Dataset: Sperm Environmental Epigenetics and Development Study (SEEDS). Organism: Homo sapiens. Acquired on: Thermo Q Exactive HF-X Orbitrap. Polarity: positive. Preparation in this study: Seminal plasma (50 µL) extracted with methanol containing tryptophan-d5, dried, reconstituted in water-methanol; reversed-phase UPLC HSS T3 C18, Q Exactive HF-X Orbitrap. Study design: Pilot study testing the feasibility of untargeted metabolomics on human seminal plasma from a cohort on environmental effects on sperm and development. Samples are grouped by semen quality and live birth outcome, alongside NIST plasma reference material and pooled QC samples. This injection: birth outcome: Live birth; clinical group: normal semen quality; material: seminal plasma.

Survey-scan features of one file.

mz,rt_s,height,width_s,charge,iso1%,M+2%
805.4011,403,4.1e6,5,-,-,-
612.5856,403,3.9e6,8,2,45,-
805.2003,403,3.3e6,5,-,-,-
612.3348,403,3.1e6,6,2,100,-
805.6016,403,3.1e6,5,-,-,-
215.1254,403,2.5e6,6,-,-,-
698.7515,403,2.2e6,10,-,-,-
698.5510,403,2.0e6,11,-,-,-
671.3351,403,1.9e6,8,-,-,-
671.1682,403,1.7e6,5,-,-,-
698.9519,403,1.6e6,10,-,-,-
486.2765,405,1.2e7,10,-,-,-
486.0257,405,1.1e7,6,2,63,-
331.6914,407,5.7e6,5,-,-,-
716.1616,407,4.7e6,8,-,-,-
716.3617,407,2.3e6,8,-,-,-
501.2839,407,2.2e6,8,-,-,-
501.0329,407,2.0e6,10,-,-,-
715.9612,408,8.1e6,8,-,-,-
715.7607,408,7.7e6,8,-,-,-
776.6422,408,4.9e6,8,2,51,-
715.5603,408,4.2e6,8,1,32,-
621.5144,408,3.5e6,8,-,-,-
776.3913,408,3.4e6,8,2,141,-
621.7153,408,3.0e6,6,-,-,-
758.8692,408,2.6e6,6,-,-,-
894.4491,408,2.2e6,10,2,69,-
894.7003,408,2.1e6,8,-,-,-
596.6351,408,1.7e6,6,3,69,-
758.6185,408,1.6e6,8,-,-,-
622.1164,408,9.2e5,6,-,-,-
577.7907,410,2.1e7,5,-,-,-
578.0413,410,1.4e7,5,-,-,-
196.0029,410,1.3e7,6,-,-,-
132.9583,410,1.2e7,8,-,-,-
335.1781,410,8.8e6,10,-,-,-
578.2919,410,6.0e6,8,-,-,-
669.3489,410,1.2e6,6,-,-,-
486.5296,411,9.5e6,6,2,56,-
486.7803,411,8.4e6,8,-,-,-
173.0289,413,2.0e7,14,-,-,-
139.0730,413,1.9e7,11,-,-,-
134.9965,413,1.0e7,21,-,-,-
688.0836,413,4.0e6,5,-,-,-
805.5957,413,3.5e6,21,-,-,-
805.3970,413,3.2e6,11,-,-,-
136.0483,413,9.2e5,52,-,-,-
740.6252,413,9.0e5,13,2,94,-
705.3597,415,1.1e7,5,-,-,-
547.5318,415,5.9e6,6,2,57,-
547.7826,415,5.3e6,6,-,-,-
125.0390,415,4.5e6,262,-,-,-
500.7806,415,3.7e6,5,-,-,-
500.5299,415,3.2e6,8,-,-,-
548.2841,415,1.6e6,5,-,-,-
605.0545,415,1.3e6,10,-,-,-
604.8026,415,1.1e6,11,2,116,-
604.5524,415,9.6e5,10,-,-,-
166.9849,416,1.0e7,40,-,-,-
215.1254,416,9.0e6,6,-,-,-
716.1579,416,4.1e6,8,-,-,-
563.3078,416,2.7e6,8,-,-,-
730.0410,416,2.6e6,10,-,-,-
272.1855,416,1.8e6,16,-,-,-
284.1855,416,1.3e6,10,-,-,-
895.1969,416,9.0e5,6,-,-,-
443.5458,418,7.9e6,5,-,-,-
486.2764,419,1.0e7,8,-,-,-
486.0257,419,8.8e6,5,2,66,-
759.1204,419,3.4e6,21,-,-,-
758.8689,419,2.8e6,11,-,-,-
758.6184,419,2.1e6,9,-,-,-
358.1971,419,1.6e6,6,-,-,-
647.6987,419,1.4e6,9,3,86,-
715.3531,419,1.2e6,6,-,-,-
569.5407,419,1.1e6,11,-,-,-
458.1776,421,6.0e6,6,2,48,-
300.2167,421,3.1e6,5,-,-,-
501.2837,421,2.0e6,10,-,-,-
683.3474,421,1.8e6,10,-,-,-
588.9836,421,1.8e6,14,-,-,-
501.5344,421,1.4e6,11,-,-,-
810.2047,421,9.3e5,8,-,-,-
849.4216,423,2.5e7,5,-,-,-
636.8185,423,2.2e7,5,-,-,-
759.3715,424,3.2e6,11,2,46,-
759.6229,424,2.9e6,9,-,-,-
718.3655,426,2.8e6,5,-,-,-
770.3799,426,1.3e6,5,-,-,-
648.3698,426,1.2e6,11,-,-,-
486.5295,427,8.7e6,8,2,50,-
486.7804,427,7.9e6,5,-,-,-
854.4228,427,5.6e6,6,-,-,-
193.0836,427,4.3e6,9,-,-,-
563.3080,427,3.6e6,5,-,-,-
805.7947,427,3.2e6,17,-,-,-
805.9946,427,2.6e6,16,-,-,-
854.9211,427,2.5e6,13,-,-,-
806.1945,427,1.5e6,16,-,-,-
671.6629,427,1.3e6,19,-,-,-
